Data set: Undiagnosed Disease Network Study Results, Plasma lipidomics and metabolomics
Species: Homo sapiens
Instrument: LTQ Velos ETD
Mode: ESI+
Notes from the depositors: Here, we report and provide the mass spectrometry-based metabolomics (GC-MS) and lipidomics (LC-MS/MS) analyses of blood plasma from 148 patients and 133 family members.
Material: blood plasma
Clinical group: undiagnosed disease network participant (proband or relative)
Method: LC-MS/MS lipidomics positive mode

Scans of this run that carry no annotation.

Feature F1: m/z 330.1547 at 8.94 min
pico 145.092 intens. 15 | pico 186.092 intens. 35 | pico 198.113 intens. 6 | pico 207.038 intens. 100 | pico 255.298 intens. 10
pico 258.090 intens. 10 | pico 268.243 intens. 27 | pico 269.304 intens. 17 | pico 271.171 intens. 8 | pico 272.150 intens. 6
pico 295.291 intens. 6 | pico 311.287 intens. 9 | pico 312.191 intens. 18 | pico 313.159 intens. 49

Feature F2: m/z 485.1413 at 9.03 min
pico 315.032 intens. 5 | pico 327.227 intens. 3 | pico 329.048 intens. 3 | pico 333.043 intens. 4 | pico 375.069 intens. 24
pico 393.079 intens. 2 | pico 407.095 intens. 100 | pico 453.116 intens. 4 | pico 485.142 intens. 55

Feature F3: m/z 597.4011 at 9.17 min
pico 219.174 intens. 100

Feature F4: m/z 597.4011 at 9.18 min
pico 219.095 intens. 100 | pico 524.072 intens. 4 | pico 579.371 intens. 8 | pico 580.242 intens. 12

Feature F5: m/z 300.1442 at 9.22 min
pico 159.160 intens. 5 | pico 168.100 intens. 30 | pico 177.952 intens. 7 | pico 196.066 intens. 9 | pico 197.095 intens. 6
pico 199.141 intens. 12 | pico 213.226 intens. 9 | pico 239.962 intens. 6 | pico 257.868 intens. 38 | pico 264.301 intens. 8
pico 265.306 intens. 11 | pico 268.288 intens. 11 | pico 282.185 intens. 94 | pico 283.127 intens. 100

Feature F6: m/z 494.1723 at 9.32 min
pico 277.078 intens. 10 | pico 379.946 intens. 9 | pico 409.121 intens. 13 | pico 434.432 intens. 11 | pico 435.704 intens. 10
pico 436.315 intens. 9 | pico 445.108 intens. 10 | pico 448.194 intens. 10 | pico 453.028 intens. 9 | pico 459.326 intens. 19
pico 475.346 intens. 25 | pico 476.277 intens. 100 | pico 477.312 intens. 32 | pico 485.536 intens. 12

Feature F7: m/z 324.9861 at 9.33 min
pico 123.071 intens. 10 | pico 141.029 intens. 6 | pico 152.926 intens. 6 | pico 181.206 intens. 7 | pico 193.207 intens. 9
pico 265.151 intens. 16 | pico 266.150 intens. 7 | pico 267.283 intens. 13 | pico 279.215 intens. 13 | pico 289.126 intens. 17
pico 293.283 intens. 12 | pico 306.284 intens. 23 | pico 307.190 intens. 100 | pico 308.077 intens. 11

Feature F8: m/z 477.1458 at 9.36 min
pico 357.226 intens. 5 | pico 373.301 intens. 4 | pico 403.257 intens. 5 | pico 417.279 intens. 9 | pico 418.431 intens. 5
pico 431.353 intens. 5 | pico 435.395 intens. 7 | pico 441.332 intens. 30 | pico 444.420 intens. 9 | pico 445.235 intens. 7
pico 458.406 intens. 10 | pico 459.287 intens. 100 | pico 460.260 intens. 10 | pico 468.829 intens. 7

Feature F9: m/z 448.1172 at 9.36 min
pico 147.066 intens. 5 | pico 149.045 intens. 28 | pico 150.044 intens. 15 | pico 151.042 intens. 16 | pico 225.044 intens. 5
pico 327.985 intens. 8 | pico 342.018 intens. 26 | pico 343.015 intens. 41 | pico 344.016 intens. 100 | pico 358.900 intens. 5
pico 360.029 intens. 18 | pico 361.027 intens. 37 | pico 362.026 intens. 75 | pico 407.791 intens. 6

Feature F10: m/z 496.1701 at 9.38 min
pico 104.093 intens. 3 | pico 183.948 intens. 20 | pico 283.173 intens. 7 | pico 341.224 intens. 8 | pico 371.123 intens. 3
pico 436.164 intens. 4 | pico 478.204 intens. 100 | pico 479.270 intens. 32 | pico 487.387 intens. 2

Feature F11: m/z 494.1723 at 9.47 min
pico 283.205 intens. 8 | pico 357.101 intens. 9 | pico 392.364 intens. 8 | pico 406.247 intens. 10 | pico 419.502 intens. 10
pico 434.117 intens. 22 | pico 436.319 intens. 14 | pico 448.187 intens. 10 | pico 452.227 intens. 9 | pico 458.477 intens. 8
pico 460.235 intens. 11 | pico 475.507 intens. 22 | pico 476.363 intens. 100 | pico 477.428 intens. 42

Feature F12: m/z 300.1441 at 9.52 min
pico 137.166 intens. 7 | pico 139.171 intens. 15 | pico 152.168 intens. 11 | pico 165.033 intens. 33 | pico 224.117 intens. 8
pico 240.222 intens. 27 | pico 241.117 intens. 13 | pico 242.276 intens. 14 | pico 253.139 intens. 18 | pico 265.164 intens. 56
pico 268.249 intens. 7 | pico 270.068 intens. 8 | pico 282.134 intens. 63 | pico 283.114 intens. 100

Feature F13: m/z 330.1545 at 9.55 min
pico 145.089 intens. 11 | pico 185.976 intens. 34 | pico 198.009 intens. 7 | pico 207.006 intens. 100 | pico 255.114 intens. 6
pico 258.137 intens. 7 | pico 267.114 intens. 5 | pico 268.281 intens. 34 | pico 269.255 intens. 14 | pico 270.201 intens. 10
pico 272.105 intens. 12 | pico 311.288 intens. 6 | pico 312.115 intens. 22 | pico 313.095 intens. 26

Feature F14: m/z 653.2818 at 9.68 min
pico 329.081 intens. 3 | pico 369.090 intens. 86 | pico 385.043 intens. 2 | pico 447.064 intens. 25 | pico 541.033 intens. 10
pico 597.100 intens. 100 | pico 621.245 intens. 2

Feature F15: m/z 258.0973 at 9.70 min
pico 104.059 intens. 100 | pico 139.076 intens. 14 | pico 184.180 intens. 16 | pico 185.962 intens. 11 | pico 189.946 intens. 17
pico 194.994 intens. 8 | pico 198.172 intens. 15 | pico 199.207 intens. 17 | pico 209.245 intens. 12 | pico 215.275 intens. 8
pico 222.972 intens. 14 | pico 239.154 intens. 11 | pico 240.206 intens. 72 | pico 241.183 intens. 93

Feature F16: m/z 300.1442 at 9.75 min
pico 148.024 intens. 9 | pico 154.110 intens. 6 | pico 165.141 intens. 11 | pico 188.956 intens. 6 | pico 216.191 intens. 11
pico 223.012 intens. 6 | pico 241.187 intens. 6 | pico 255.210 intens. 10 | pico 265.191 intens. 4 | pico 267.229 intens. 7
pico 272.237 intens. 5 | pico 281.230 intens. 12 | pico 282.168 intens. 33 | pico 283.211 intens. 100

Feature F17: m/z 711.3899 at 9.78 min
pico 331.104 intens. 2 | pico 369.183 intens. 100 | pico 447.170 intens. 33 | pico 528.435 intens. 4 | pico 568.054 intens. 2
pico 621.312 intens. 6 | pico 651.384 intens. 6 | pico 653.330 intens. 9

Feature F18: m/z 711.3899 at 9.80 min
pico 369.114 intens. 25 | pico 447.204 intens. 5 | pico 597.243 intens. 4 | pico 613.353 intens. 2 | pico 626.172 intens. 2
pico 651.424 intens. 8 | pico 652.524 intens. 16 | pico 653.292 intens. 100 | pico 675.351 intens. 2 | pico 693.453 intens. 8

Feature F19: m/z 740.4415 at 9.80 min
pico 109.138 intens. 3 | pico 133.086 intens. 5 | pico 184.073 intens. 100 | pico 221.083 intens. 3 | pico 233.222 intens. 2
pico 309.279 intens. 18 | pico 329.939 intens. 3 | pico 369.182 intens. 36 | pico 425.839 intens. 3 | pico 447.169 intens. 8
pico 536.673 intens. 3 | pico 589.615 intens. 3 | pico 722.404 intens. 3

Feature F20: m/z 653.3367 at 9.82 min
pico 147.116 intens. 4 | pico 181.026 intens. 26 | pico 245.094 intens. 4 | pico 309.279 intens. 3 | pico 310.283 intens. 8
pico 329.097 intens. 5 | pico 353.187 intens. 7 | pico 369.183 intens. 100 | pico 409.061 intens. 4 | pico 447.169 intens. 34
pico 541.157 intens. 19 | pico 597.218 intens. 32 | pico 621.307 intens. 7 | pico 653.330 intens. 23

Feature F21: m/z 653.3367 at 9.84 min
pico 369.182 intens. 100 | pico 447.174 intens. 33 | pico 541.217 intens. 3 | pico 595.463 intens. 2 | pico 597.201 intens. 31
pico 621.336 intens. 4 | pico 635.654 intens. 3 | pico 636.551 intens. 3

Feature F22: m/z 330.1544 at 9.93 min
pico 145.001 intens. 5 | pico 165.005 intens. 4 | pico 186.176 intens. 24 | pico 187.115 intens. 7 | pico 207.163 intens. 100
pico 258.130 intens. 4 | pico 268.197 intens. 33 | pico 269.258 intens. 13 | pico 270.134 intens. 7 | pico 272.138 intens. 14
pico 288.175 intens. 4 | pico 311.154 intens. 6 | pico 312.130 intens. 19 | pico 313.225 intens. 17

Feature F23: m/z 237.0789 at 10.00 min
pico 104.005 intens. 37 | pico 105.052 intens. 13 | pico 123.024 intens. 3 | pico 134.984 intens. 12 | pico 161.059 intens. 10
pico 171.134 intens. 17 | pico 176.907 intens. 31 | pico 179.183 intens. 57 | pico 194.954 intens. 9 | pico 210.044 intens. 3
pico 219.221 intens. 100 | pico 227.852 intens. 3

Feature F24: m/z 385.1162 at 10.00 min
pico 147.066 intens. 2 | pico 149.045 intens. 11 | pico 163.061 intens. 100 | pico 181.071 intens. 20 | pico 237.080 intens. 5
pico 281.051 intens. 25 | pico 297.046 intens. 5 | pico 299.062 intens. 18 | pico 385.117 intens. 4

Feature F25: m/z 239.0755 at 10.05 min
pico 83.102 intens. 24 | pico 123.106 intens. 20 | pico 133.000 intens. 32 | pico 137.111 intens. 36 | pico 151.136 intens. 16
pico 161.051 intens. 13 | pico 167.114 intens. 19 | pico 177.132 intens. 33 | pico 180.159 intens. 17 | pico 181.045 intens. 46
pico 183.078 intens. 23 | pico 197.018 intens. 20 | pico 203.157 intens. 50 | pico 221.263 intens. 100

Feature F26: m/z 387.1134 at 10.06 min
pico 163.004 intens. 100 | pico 164.010 intens. 29 | pico 165.010 intens. 69 | pico 180.980 intens. 8 | pico 182.163 intens. 2
pico 183.030 intens. 4 | pico 283.134 intens. 9 | pico 301.018 intens. 2

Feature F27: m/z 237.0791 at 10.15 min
pico 95.086 intens. 7 | pico 104.068 intens. 40 | pico 109.112 intens. 12 | pico 123.052 intens. 12 | pico 135.112 intens. 15
pico 145.026 intens. 12 | pico 165.036 intens. 19 | pico 171.019 intens. 7 | pico 179.201 intens. 33 | pico 191.030 intens. 10
pico 208.995 intens. 18 | pico 209.864 intens. 34 | pico 218.177 intens. 13 | pico 219.129 intens. 100

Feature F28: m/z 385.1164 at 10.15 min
pico 149.045 intens. 11 | pico 163.060 intens. 100 | pico 181.071 intens. 19 | pico 237.079 intens. 4 | pico 281.051 intens. 23
pico 297.046 intens. 4 | pico 299.062 intens. 17 | pico 385.118 intens. 4

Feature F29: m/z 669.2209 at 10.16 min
pico 124.845 intens. 16 | pico 164.122 intens. 15 | pico 184.073 intens. 100 | pico 264.849 intens. 15 | pico 302.944 intens. 16
pico 313.263 intens. 17 | pico 325.143 intens. 31 | pico 348.678 intens. 14 | pico 369.129 intens. 18 | pico 455.062 intens. 16
pico 557.218 intens. 19 | pico 563.596 intens. 15 | pico 613.272 intens. 23 | pico 651.391 intens. 45

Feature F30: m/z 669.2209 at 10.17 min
pico 184.027 intens. 5 | pico 343.158 intens. 4 | pico 369.181 intens. 5 | pico 463.260 intens. 5 | pico 571.382 intens. 6
pico 584.124 intens. 26 | pico 593.197 intens. 7 | pico 609.170 intens. 9 | pico 611.201 intens. 13 | pico 613.348 intens. 17
pico 633.463 intens. 5 | pico 651.241 intens. 100 | pico 651.908 intens. 6 | pico 652.641 intens. 4

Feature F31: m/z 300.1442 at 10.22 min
pico 99.105 intens. 14 | pico 110.984 intens. 13 | pico 138.108 intens. 10 | pico 157.084 intens. 11 | pico 176.134 intens. 8
pico 186.953 intens. 9 | pico 238.117 intens. 10 | pico 240.097 intens. 17 | pico 241.023 intens. 27 | pico 254.296 intens. 20
pico 263.956 intens. 18 | pico 277.066 intens. 8 | pico 282.262 intens. 100 | pico 283.197 intens. 65

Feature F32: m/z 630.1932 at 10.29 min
pico 347.192 intens. 23 | pico 348.121 intens. 19 | pico 350.165 intens. 20 | pico 371.162 intens. 16 | pico 373.015 intens. 24
pico 545.249 intens. 33 | pico 548.378 intens. 14 | pico 570.331 intens. 26 | pico 571.468 intens. 22 | pico 572.369 intens. 16
pico 595.198 intens. 27 | pico 611.512 intens. 71 | pico 612.501 intens. 100 | pico 613.467 intens. 18

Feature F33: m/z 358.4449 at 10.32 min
pico 139.093 intens. 4 | pico 210.255 intens. 4 | pico 226.092 intens. 3 | pico 255.272 intens. 5 | pico 267.289 intens. 5
pico 269.732 intens. 6 | pico 271.191 intens. 3 | pico 298.215 intens. 3 | pico 300.001 intens. 8 | pico 302.245 intens. 4
pico 314.382 intens. 5 | pico 316.254 intens. 3 | pico 341.409 intens. 9 | pico 358.442 intens. 100

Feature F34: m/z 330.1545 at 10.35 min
pico 145.024 intens. 9 | pico 181.230 intens. 5 | pico 185.970 intens. 30 | pico 197.076 intens. 8 | pico 198.184 intens. 5
pico 207.060 intens. 100 | pico 255.227 intens. 8 | pico 256.142 intens. 7 | pico 258.146 intens. 9 | pico 269.295 intens. 8
pico 271.318 intens. 8 | pico 272.242 intens. 11 | pico 312.219 intens. 14 | pico 313.115 intens. 19

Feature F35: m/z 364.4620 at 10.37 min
pico 203.023 intens. 11 | pico 239.097 intens. 14 | pico 250.195 intens. 12 | pico 251.132 intens. 12 | pico 252.066 intens. 10
pico 277.163 intens. 22 | pico 279.138 intens. 11 | pico 294.171 intens. 14 | pico 320.350 intens. 19 | pico 330.283 intens. 11
pico 336.917 intens. 20 | pico 338.001 intens. 13 | pico 346.142 intens. 100 | pico 347.193 intens. 63

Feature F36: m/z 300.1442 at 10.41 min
pico 81.017 intens. 11 | pico 128.003 intens. 10 | pico 182.188 intens. 12 | pico 194.941 intens. 16 | pico 230.279 intens. 12
pico 237.191 intens. 16 | pico 240.181 intens. 15 | pico 242.222 intens. 14 | pico 256.280 intens. 11 | pico 258.956 intens. 14
pico 265.113 intens. 18 | pico 282.272 intens. 100 | pico 283.168 intens. 53 | pico 283.795 intens. 20

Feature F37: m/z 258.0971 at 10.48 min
pico 158.088 intens. 8 | pico 162.086 intens. 8 | pico 163.082 intens. 9 | pico 181.038 intens. 20 | pico 187.211 intens. 12
pico 198.040 intens. 40 | pico 201.199 intens. 17 | pico 211.979 intens. 7 | pico 215.129 intens. 19 | pico 216.155 intens. 16
pico 217.013 intens. 8 | pico 222.194 intens. 12 | pico 240.056 intens. 67 | pico 241.093 intens. 100

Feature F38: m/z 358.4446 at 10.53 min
pico 168.024 intens. 36 | pico 169.067 intens. 35 | pico 174.043 intens. 51 | pico 210.151 intens. 36 | pico 225.872 intens. 36
pico 262.184 intens. 36 | pico 282.211 intens. 27 | pico 286.115 intens. 31 | pico 301.330 intens. 30 | pico 313.686 intens. 28
pico 316.166 intens. 39 | pico 331.326 intens. 34 | pico 340.217 intens. 63 | pico 341.161 intens. 100

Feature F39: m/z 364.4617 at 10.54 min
pico 125.039 intens. 11 | pico 150.174 intens. 10 | pico 251.088 intens. 25 | pico 277.054 intens. 19 | pico 303.236 intens. 10
pico 304.099 intens. 22 | pico 305.085 intens. 31 | pico 319.221 intens. 14 | pico 323.129 intens. 12 | pico 337.002 intens. 13
pico 344.003 intens. 16 | pico 346.284 intens. 62 | pico 347.272 intens. 100 | pico 354.847 intens. 27

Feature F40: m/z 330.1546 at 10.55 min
pico 136.985 intens. 5 | pico 145.053 intens. 9 | pico 186.005 intens. 41 | pico 198.239 intens. 5 | pico 207.090 intens. 100
pico 255.002 intens. 10 | pico 258.239 intens. 8 | pico 268.237 intens. 30 | pico 269.233 intens. 6 | pico 270.290 intens. 6
pico 271.153 intens. 5 | pico 272.232 intens. 11 | pico 312.292 intens. 24 | pico 313.169 intens. 22

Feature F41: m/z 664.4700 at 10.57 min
pico 159.084 intens. 18 | pico 197.026 intens. 20 | pico 279.154 intens. 24 | pico 467.268 intens. 31 | pico 540.262 intens. 69
pico 552.328 intens. 21 | pico 559.289 intens. 21 | pico 572.279 intens. 100 | pico 600.286 intens. 43 | pico 608.310 intens. 70
pico 629.409 intens. 23 | pico 632.302 intens. 85 | pico 646.398 intens. 38 | pico 647.464 intens. 27

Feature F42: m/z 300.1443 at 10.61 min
pico 122.857 intens. 46 | pico 156.931 intens. 29 | pico 198.780 intens. 46 | pico 213.977 intens. 35 | pico 221.162 intens. 39
pico 230.088 intens. 54 | pico 240.117 intens. 42 | pico 245.750 intens. 48 | pico 257.965 intens. 29 | pico 258.867 intens. 24
pico 265.204 intens. 55 | pico 282.146 intens. 100 | pico 283.147 intens. 82 | pico 284.947 intens. 27

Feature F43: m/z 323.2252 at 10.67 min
pico 123.085 intens. 8 | pico 169.142 intens. 7 | pico 175.044 intens. 8 | pico 179.157 intens. 11 | pico 181.085 intens. 9
pico 209.082 intens. 21 | pico 235.224 intens. 14 | pico 262.277 intens. 16 | pico 263.213 intens. 29 | pico 277.225 intens. 26
pico 281.183 intens. 7 | pico 287.188 intens. 12 | pico 305.222 intens. 100 | pico 306.302 intens. 14

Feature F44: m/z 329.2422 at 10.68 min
pico 122.967 intens. 33 | pico 137.039 intens. 45 | pico 145.068 intens. 24 | pico 181.094 intens. 30 | pico 186.082 intens. 70
pico 197.075 intens. 52 | pico 239.104 intens. 18 | pico 251.108 intens. 23 | pico 252.945 intens. 71 | pico 255.091 intens. 89
pico 269.225 intens. 20 | pico 271.252 intens. 31 | pico 311.220 intens. 100 | pico 312.085 intens. 44

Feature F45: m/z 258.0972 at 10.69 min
pico 119.150 intens. 8 | pico 151.094 intens. 6 | pico 168.167 intens. 14 | pico 186.045 intens. 12 | pico 198.180 intens. 14
pico 199.148 intens. 5 | pico 200.072 intens. 9 | pico 216.245 intens. 17 | pico 222.224 intens. 10 | pico 223.277 intens. 10
pico 230.284 intens. 5 | pico 240.200 intens. 51 | pico 241.173 intens. 100 | pico 249.800 intens. 6

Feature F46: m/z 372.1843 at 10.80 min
pico 116.107 intens. 19 | pico 186.021 intens. 35 | pico 187.070 intens. 16 | pico 260.277 intens. 16 | pico 283.315 intens. 34
pico 284.104 intens. 15 | pico 297.357 intens. 23 | pico 309.030 intens. 15 | pico 311.173 intens. 18 | pico 312.245 intens. 44
pico 314.214 intens. 41 | pico 354.385 intens. 46 | pico 355.279 intens. 100 | pico 356.237 intens. 53

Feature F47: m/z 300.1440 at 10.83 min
pico 168.025 intens. 17 | pico 205.091 intens. 10 | pico 206.886 intens. 13 | pico 226.143 intens. 14 | pico 229.259 intens. 23
pico 241.112 intens. 18 | pico 253.173 intens. 23 | pico 254.805 intens. 20 | pico 258.896 intens. 17 | pico 264.191 intens. 10
pico 265.166 intens. 13 | pico 272.244 intens. 22 | pico 282.207 intens. 100 | pico 283.075 intens. 77

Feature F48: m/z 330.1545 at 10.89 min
pico 145.037 intens. 11 | pico 186.075 intens. 45 | pico 207.150 intens. 100 | pico 245.076 intens. 15 | pico 256.154 intens. 6
pico 258.186 intens. 9 | pico 268.289 intens. 24 | pico 269.185 intens. 15 | pico 270.194 intens. 5 | pico 271.106 intens. 5
pico 272.251 intens. 10 | pico 311.334 intens. 14 | pico 312.324 intens. 49 | pico 313.188 intens. 48

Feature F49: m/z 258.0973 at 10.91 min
pico 123.115 intens. 13 | pico 129.018 intens. 12 | pico 156.142 intens. 24 | pico 167.858 intens. 11 | pico 189.994 intens. 13
pico 197.949 intens. 24 | pico 198.952 intens. 24 | pico 216.154 intens. 24 | pico 217.060 intens. 14 | pico 222.848 intens. 21
pico 229.045 intens. 11 | pico 230.012 intens. 16 | pico 240.131 intens. 82 | pico 241.020 intens. 100

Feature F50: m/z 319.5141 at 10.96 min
pico 93.112 intens. 22 | pico 95.029 intens. 63 | pico 96.103 intens. 32 | pico 106.119 intens. 20 | pico 111.120 intens. 44
pico 123.018 intens. 27 | pico 151.151 intens. 16 | pico 191.181 intens. 31 | pico 192.053 intens. 29 | pico 251.190 intens. 13
pico 259.229 intens. 35 | pico 278.899 intens. 29 | pico 301.295 intens. 100 | pico 310.766 intens. 18

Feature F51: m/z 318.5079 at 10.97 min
pico 92.113 intens. 8 | pico 94.991 intens. 71 | pico 95.960 intens. 8 | pico 111.062 intens. 100 | pico 126.099 intens. 20
pico 127.112 intens. 49 | pico 143.113 intens. 18 | pico 159.131 intens. 22 | pico 207.255 intens. 26 | pico 223.249 intens. 35
pico 250.250 intens. 9 | pico 258.034 intens. 9 | pico 300.189 intens. 9 | pico 300.896 intens. 10

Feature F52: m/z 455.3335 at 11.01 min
pico 251.158 intens. 10 | pico 325.192 intens. 19 | pico 343.218 intens. 10 | pico 371.079 intens. 100 | pico 373.303 intens. 9
pico 395.193 intens. 42 | pico 396.354 intens. 11 | pico 397.186 intens. 16 | pico 409.395 intens. 11 | pico 413.373 intens. 17
pico 414.093 intens. 10 | pico 419.301 intens. 19 | pico 437.381 intens. 89 | pico 438.331 intens. 23

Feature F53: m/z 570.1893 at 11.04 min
pico 357.097 intens. 2 | pico 371.130 intens. 14 | pico 372.141 intens. 6 | pico 373.042 intens. 34 | pico 477.388 intens. 4
pico 478.408 intens. 2 | pico 505.081 intens. 5 | pico 519.060 intens. 3 | pico 520.262 intens. 10 | pico 521.067 intens. 100
pico 552.492 intens. 3 | pico 553.427 intens. 6

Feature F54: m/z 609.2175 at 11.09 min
pico 308.083 intens. 19 | pico 337.334 intens. 12 | pico 363.084 intens. 12 | pico 380.880 intens. 14 | pico 488.331 intens. 13
pico 549.315 intens. 29 | pico 550.696 intens. 13 | pico 551.531 intens. 24 | pico 552.275 intens. 15 | pico 563.025 intens. 16
pico 573.477 intens. 19 | pico 590.418 intens. 55 | pico 591.334 intens. 100 | pico 592.385 intens. 52

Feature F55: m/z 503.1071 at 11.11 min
pico 147.066 intens. 25 | pico 149.045 intens. 100 | pico 167.055 intens. 13 | pico 221.084 intens. 24 | pico 239.095 intens. 8
pico 281.051 intens. 88 | pico 299.062 intens. 62 | pico 326.966 intens. 25 | pico 341.018 intens. 20 | pico 344.977 intens. 36
pico 359.029 intens. 15 | pico 399.005 intens. 2 | pico 415.037 intens. 53

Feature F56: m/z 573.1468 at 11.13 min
pico 554.352 intens. 1 | pico 573.148 intens. 100

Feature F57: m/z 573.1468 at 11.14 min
pico 295.041 intens. 9 | pico 373.093 intens. 8 | pico 375.078 intens. 11 | pico 376.010 intens. 9 | pico 437.232 intens. 8
pico 443.244 intens. 10 | pico 510.053 intens. 7 | pico 513.225 intens. 8 | pico 522.269 intens. 7 | pico 523.987 intens. 100
pico 554.384 intens. 11 | pico 555.372 intens. 44 | pico 556.273 intens. 17 | pico 563.789 intens. 36

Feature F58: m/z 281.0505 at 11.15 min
pico 104.935 intens. 13 | pico 122.993 intens. 16 | pico 149.029 intens. 15 | pico 169.098 intens. 11 | pico 205.025 intens. 23
pico 206.122 intens. 24 | pico 206.997 intens. 50 | pico 221.020 intens. 11 | pico 235.105 intens. 23 | pico 238.935 intens. 6
pico 245.149 intens. 18 | pico 246.075 intens. 5 | pico 262.076 intens. 6 | pico 263.235 intens. 100

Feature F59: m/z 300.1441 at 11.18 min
pico 114.107 intens. 29 | pico 182.119 intens. 26 | pico 185.952 intens. 34 | pico 204.232 intens. 43 | pico 240.273 intens. 58
pico 243.016 intens. 26 | pico 255.223 intens. 38 | pico 257.971 intens. 33 | pico 259.063 intens. 19 | pico 266.323 intens. 18
pico 282.210 intens. 57 | pico 283.196 intens. 100 | pico 284.138 intens. 33 | pico 285.905 intens. 24

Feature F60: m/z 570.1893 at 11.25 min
pico 338.253 intens. 15 | pico 339.187 intens. 30 | pico 340.217 intens. 13 | pico 371.159 intens. 15 | pico 372.145 intens. 7
pico 373.085 intens. 22 | pico 431.303 intens. 15 | pico 476.349 intens. 19 | pico 477.300 intens. 100 | pico 478.316 intens. 38
pico 521.127 intens. 53 | pico 551.415 intens. 11 | pico 552.368 intens. 14 | pico 553.393 intens. 27

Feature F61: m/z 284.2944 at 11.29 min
pico 100.084 intens. 15 | pico 111.050 intens. 13 | pico 116.117 intens. 12 | pico 121.139 intens. 31 | pico 149.043 intens. 24
pico 158.122 intens. 17 | pico 195.043 intens. 17 | pico 199.962 intens. 29 | pico 224.150 intens. 41 | pico 228.252 intens. 41
pico 238.194 intens. 13 | pico 241.208 intens. 12 | pico 266.167 intens. 100 | pico 267.175 intens. 57

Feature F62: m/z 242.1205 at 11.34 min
pico 97.053 intens. 9 | pico 123.044 intens. 12 | pico 124.973 intens. 10 | pico 160.190 intens. 9 | pico 168.114 intens. 10
pico 179.140 intens. 11 | pico 182.143 intens. 85 | pico 197.151 intens. 9 | pico 197.854 intens. 11 | pico 200.191 intens. 25
pico 210.128 intens. 17 | pico 214.168 intens. 17 | pico 224.138 intens. 100 | pico 225.111 intens. 76

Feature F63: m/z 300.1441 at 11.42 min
pico 98.074 intens. 13 | pico 100.099 intens. 10 | pico 111.059 intens. 7 | pico 137.982 intens. 11 | pico 176.010 intens. 8
pico 187.029 intens. 23 | pico 199.943 intens. 13 | pico 240.244 intens. 15 | pico 240.949 intens. 33 | pico 264.122 intens. 9
pico 265.103 intens. 11 | pico 272.173 intens. 21 | pico 282.164 intens. 60 | pico 283.059 intens. 100

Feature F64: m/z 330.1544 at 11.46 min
pico 119.103 intens. 3 | pico 144.935 intens. 9 | pico 186.027 intens. 15 | pico 203.178 intens. 4 | pico 207.117 intens. 100
pico 271.103 intens. 5 | pico 272.174 intens. 9 | pico 288.289 intens. 3 | pico 294.243 intens. 3 | pico 295.184 intens. 4
pico 311.293 intens. 3 | pico 312.336 intens. 15 | pico 313.324 intens. 14 | pico 321.169 intens. 3

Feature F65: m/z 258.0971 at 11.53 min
pico 129.961 intens. 7 | pico 166.148 intens. 6 | pico 168.131 intens. 12 | pico 190.046 intens. 11 | pico 198.122 intens. 28
pico 199.074 intens. 27 | pico 212.988 intens. 6 | pico 213.893 intens. 8 | pico 216.169 intens. 18 | pico 223.166 intens. 6
pico 230.084 intens. 11 | pico 239.101 intens. 22 | pico 240.122 intens. 58 | pico 241.196 intens. 100

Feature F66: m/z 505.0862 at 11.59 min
pico 238.893 intens. 2 | pico 280.917 intens. 3 | pico 283.091 intens. 3 | pico 370.829 intens. 4 | pico 392.352 intens. 3
pico 401.021 intens. 4 | pico 417.096 intens. 4 | pico 445.309 intens. 5 | pico 469.369 intens. 3 | pico 486.311 intens. 7
pico 487.328 intens. 21 | pico 488.941 intens. 100 | pico 496.148 intens. 3 | pico 496.776 intens. 35

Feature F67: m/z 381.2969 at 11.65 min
pico 109.122 intens. 3 | pico 123.077 intens. 3 | pico 193.079 intens. 3 | pico 209.187 intens. 5 | pico 267.162 intens. 3
pico 279.166 intens. 4 | pico 293.232 intens. 11 | pico 321.244 intens. 12 | pico 323.235 intens. 8 | pico 335.364 intens. 8
pico 345.330 intens. 11 | pico 363.297 intens. 90 | pico 364.221 intens. 4 | pico 381.294 intens. 100

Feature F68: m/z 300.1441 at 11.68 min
pico 101.065 intens. 3 | pico 113.071 intens. 9 | pico 123.128 intens. 2 | pico 160.195 intens. 6 | pico 179.116 intens. 8
pico 239.269 intens. 4 | pico 244.155 intens. 4 | pico 259.055 intens. 2 | pico 264.092 intens. 17 | pico 265.195 intens. 9
pico 273.285 intens. 4 | pico 282.170 intens. 43 | pico 283.168 intens. 100

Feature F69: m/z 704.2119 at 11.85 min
pico 223.022 intens. 28 | pico 355.069 intens. 23 | pico 357.110 intens. 25 | pico 373.145 intens. 42 | pico 429.086 intens. 25
pico 430.036 intens. 27 | pico 431.083 intens. 70 | pico 445.222 intens. 40 | pico 446.172 intens. 51 | pico 447.133 intens. 100
pico 619.377 intens. 26 | pico 669.160 intens. 85 | pico 685.738 intens. 23 | pico 686.794 intens. 30

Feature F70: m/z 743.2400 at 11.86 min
pico 184.149 intens. 40 | pico 385.219 intens. 37 | pico 603.502 intens. 23 | pico 621.590 intens. 25 | pico 622.392 intens. 36
pico 623.290 intens. 23 | pico 645.266 intens. 26 | pico 658.335 intens. 32 | pico 667.469 intens. 31 | pico 683.513 intens. 56
pico 684.512 intens. 25 | pico 685.428 intens. 29 | pico 724.759 intens. 50 | pico 725.662 intens. 100

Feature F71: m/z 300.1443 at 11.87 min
pico 106.049 intens. 10 | pico 163.048 intens. 6 | pico 198.045 intens. 9 | pico 208.113 intens. 8 | pico 212.975 intens. 23
pico 219.135 intens. 9 | pico 236.908 intens. 18 | pico 240.214 intens. 11 | pico 254.257 intens. 34 | pico 258.140 intens. 13
pico 265.219 intens. 31 | pico 272.250 intens. 12 | pico 282.228 intens. 32 | pico 283.163 intens. 100

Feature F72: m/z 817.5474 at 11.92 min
pico 219.128 intens. 8 | pico 575.245 intens. 6 | pico 576.234 intens. 100 | pico 632.194 intens. 83 | pico 688.277 intens. 12
pico 799.741 intens. 2 | pico 800.600 intens. 5

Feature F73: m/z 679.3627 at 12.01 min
pico 255.067 intens. 11 | pico 335.133 intens. 11 | pico 374.189 intens. 14 | pico 419.240 intens. 12 | pico 461.395 intens. 14
pico 543.369 intens. 19 | pico 594.272 intens. 22 | pico 619.396 intens. 17 | pico 623.611 intens. 24 | pico 631.261 intens. 19
pico 645.334 intens. 11 | pico 650.329 intens. 19 | pico 661.245 intens. 40 | pico 662.330 intens. 100

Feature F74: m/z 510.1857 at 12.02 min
pico 223.052 intens. 13 | pico 224.055 intens. 3 | pico 237.080 intens. 100 | pico 238.080 intens. 35 | pico 239.076 intens. 75
pico 279.115 intens. 3 | pico 311.099 intens. 2 | pico 313.095 intens. 4 | pico 453.123 intens. 7 | pico 454.127 intens. 3
pico 510.187 intens. 4

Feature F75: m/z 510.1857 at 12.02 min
pico 237.012 intens. 18 | pico 238.023 intens. 8 | pico 239.018 intens. 17 | pico 313.116 intens. 2 | pico 453.044 intens. 7
pico 454.028 intens. 4 | pico 460.205 intens. 6 | pico 461.041 intens. 100

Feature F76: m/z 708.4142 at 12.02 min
pico 184.066 intens. 12 | pico 347.184 intens. 3 | pico 380.111 intens. 2 | pico 437.105 intens. 3 | pico 585.389 intens. 4
pico 621.239 intens. 100 | pico 623.314 intens. 7 | pico 650.684 intens. 3 | pico 672.255 intens. 10 | pico 686.130 intens. 7
pico 689.848 intens. 12 | pico 690.461 intens. 18 | pico 691.501 intens. 19 | pico 699.281 intens. 3

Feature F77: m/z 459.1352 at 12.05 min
pico 149.045 intens. 5 | pico 163.061 intens. 19 | pico 181.071 intens. 4 | pico 221.084 intens. 11 | pico 237.079 intens. 100
pico 239.095 intens. 3 | pico 281.051 intens. 6 | pico 285.010 intens. 4 | pico 299.062 intens. 4 | pico 355.070 intens. 11

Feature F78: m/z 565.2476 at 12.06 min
pico 215.030 intens. 4 | pico 241.165 intens. 3 | pico 271.130 intens. 11 | pico 279.018 intens. 6 | pico 335.071 intens. 18
pico 453.111 intens. 7 | pico 509.078 intens. 100

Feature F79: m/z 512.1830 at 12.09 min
pico 237.080 intens. 42 | pico 238.080 intens. 29 | pico 239.076 intens. 100 | pico 240.077 intens. 26 | pico 241.072 intens. 22
pico 313.093 intens. 4 | pico 315.094 intens. 3

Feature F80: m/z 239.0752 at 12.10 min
pico 88.098 intens. 19 | pico 89.036 intens. 5 | pico 113.067 intens. 21 | pico 123.094 intens. 15 | pico 133.001 intens. 69
pico 155.080 intens. 16 | pico 181.157 intens. 43 | pico 196.852 intens. 22 | pico 208.248 intens. 11 | pico 211.214 intens. 20
pico 215.907 intens. 7 | pico 221.163 intens. 100 | pico 224.211 intens. 7 | pico 230.096 intens. 18

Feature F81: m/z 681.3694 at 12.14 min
pico 262.262 intens. 62 | pico 501.056 intens. 22 | pico 501.967 intens. 24 | pico 549.116 intens. 20 | pico 569.434 intens. 22
pico 596.371 intens. 41 | pico 622.112 intens. 100 | pico 623.408 intens. 23 | pico 625.397 intens. 31 | pico 635.389 intens. 37
pico 645.365 intens. 18 | pico 654.660 intens. 34 | pico 663.463 intens. 56 | pico 664.455 intens. 51

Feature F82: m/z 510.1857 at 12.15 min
pico 237.079 intens. 100 | pico 238.080 intens. 35 | pico 239.076 intens. 80 | pico 311.100 intens. 2 | pico 313.097 intens. 4

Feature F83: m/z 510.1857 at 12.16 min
pico 237.021 intens. 24 | pico 237.985 intens. 9 | pico 238.980 intens. 18 | pico 313.057 intens. 2 | pico 460.282 intens. 7
pico 461.024 intens. 100

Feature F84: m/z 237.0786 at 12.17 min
pico 104.003 intens. 18 | pico 105.099 intens. 33 | pico 146.101 intens. 13 | pico 155.134 intens. 14 | pico 158.989 intens. 7
pico 175.152 intens. 27 | pico 177.025 intens. 17 | pico 179.042 intens. 17 | pico 191.105 intens. 7 | pico 201.218 intens. 6
pico 219.187 intens. 100 | pico 220.243 intens. 8

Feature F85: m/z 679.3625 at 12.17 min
pico 182.889 intens. 46 | pico 393.222 intens. 35 | pico 553.242 intens. 25 | pico 616.551 intens. 24 | pico 619.372 intens. 100
pico 620.375 intens. 27 | pico 621.614 intens. 62 | pico 622.586 intens. 39 | pico 623.551 intens. 71 | pico 644.285 intens. 33
pico 660.440 intens. 29 | pico 661.441 intens. 82 | pico 662.436 intens. 91 | pico 663.040 intens. 37

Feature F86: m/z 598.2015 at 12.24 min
pico 149.045 intens. 26 | pico 163.060 intens. 28 | pico 237.079 intens. 86 | pico 253.074 intens. 25 | pico 281.051 intens. 64
pico 299.062 intens. 46 | pico 311.098 intens. 13 | pico 317.178 intens. 17 | pico 327.093 intens. 100 | pico 341.017 intens. 16
pico 355.069 intens. 9 | pico 359.029 intens. 13 | pico 415.037 intens. 48 | pico 503.107 intens. 9

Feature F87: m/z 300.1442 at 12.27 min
pico 165.021 intens. 14 | pico 168.093 intens. 21 | pico 193.200 intens. 12 | pico 199.765 intens. 13 | pico 204.094 intens. 10
pico 215.119 intens. 9 | pico 240.001 intens. 16 | pico 241.120 intens. 18 | pico 244.230 intens. 48 | pico 254.212 intens. 14
pico 258.241 intens. 30 | pico 259.031 intens. 14 | pico 282.224 intens. 23 | pico 283.054 intens. 100

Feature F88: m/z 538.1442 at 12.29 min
pico 104.107 intens. 100 | pico 119.920 intens. 3 | pico 125.000 intens. 4 | pico 130.965 intens. 3 | pico 148.817 intens. 3
pico 184.073 intens. 19 | pico 228.864 intens. 3 | pico 283.044 intens. 3 | pico 284.825 intens. 3 | pico 373.421 intens. 3
pico 417.032 intens. 4 | pico 460.952 intens. 3 | pico 477.275 intens. 5 | pico 507.673 intens. 4

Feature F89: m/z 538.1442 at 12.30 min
pico 421.438 intens. 10 | pico 434.435 intens. 11 | pico 453.090 intens. 21 | pico 477.235 intens. 41 | pico 478.445 intens. 25
pico 480.249 intens. 10 | pico 491.794 intens. 10 | pico 492.926 intens. 13 | pico 503.250 intens. 11 | pico 505.060 intens. 15
pico 519.517 intens. 34 | pico 520.407 intens. 80 | pico 521.141 intens. 100 | pico 529.366 intens. 8

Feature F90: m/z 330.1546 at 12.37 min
pico 144.973 intens. 8 | pico 186.024 intens. 23 | pico 207.066 intens. 100 | pico 258.002 intens. 6 | pico 259.104 intens. 5
pico 268.249 intens. 28 | pico 269.298 intens. 10 | pico 270.165 intens. 13 | pico 272.163 intens. 8 | pico 295.158 intens. 7
pico 311.249 intens. 8 | pico 312.237 intens. 19 | pico 313.079 intens. 23 | pico 330.155 intens. 19

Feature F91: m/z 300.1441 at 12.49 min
pico 121.095 intens. 4 | pico 122.088 intens. 7 | pico 158.032 intens. 13 | pico 175.096 intens. 4 | pico 177.957 intens. 4
pico 227.962 intens. 4 | pico 241.204 intens. 5 | pico 243.959 intens. 10 | pico 252.306 intens. 12 | pico 254.206 intens. 9
pico 257.183 intens. 4 | pico 282.192 intens. 46 | pico 283.087 intens. 100 | pico 283.700 intens. 6
